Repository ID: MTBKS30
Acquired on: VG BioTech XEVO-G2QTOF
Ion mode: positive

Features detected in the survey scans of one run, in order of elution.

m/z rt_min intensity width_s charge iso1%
480.432 11.60 3.0e2 1 - -
524.454 11.60 4.4e2 1 - -
234.961 11.60 3.9e2 1 - -
225.164 11.60 3.9e2 2 - -
351.198 11.60 3.1e2 1 - -
568.477 11.60 7.0e2 2 - -
634.436 11.60 5.8e2 1 1 49
590.411 11.60 4.7e2 1 - -
591.413 11.60 3.6e2 1 - -
765.504 11.61 8.6e2 2 - -
457.333 11.61 7.7e2 2 - -
130.160 11.61 4.3e2 2 - -
391.281 11.61 3.4e2 2 - -
677.446 11.61 7.0e2 2 - -
289.143 11.61 4.4e2 2 - -
149.024 11.61 3.1e2 1 - -
124.091 11.61 4.0e2 1 - -
546.374 11.61 3.7e2 1 - -
508.454 11.61 3.2e2 1 1 24
656.513 11.62 3.6e2 2 - -
897.601 11.62 3.6e2 2 - -
897.565 11.62 3.1e2 1 1 54
413.302 11.62 5.8e2 2 - -
722.488 11.62 4.3e2 1 - -
349.169 11.62 3.1e2 0 - -
700.559 11.62 4.2e2 2 - -
457.313 11.62 3.2e2 1 - -
524.445 11.62 3.0e2 1 - -
744.574 11.62 3.0e2 1 1 56
589.406 11.62 8.8e2 1 - -
633.450 11.62 5.9e2 1 1 41
200.129 11.62 3.6e2 2 - -
765.482 11.62 3.4e2 0 - -
590.418 11.62 3.8e2 2 - -
354.412 11.62 3.4e2 1 - -
721.516 11.63 3.7e2 1 - -
225.173 11.63 3.4e2 1 - -
678.465 11.63 4.5e2 1 - -
524.455 11.63 3.4e2 1 - -
351.193 11.63 3.3e2 1 - -
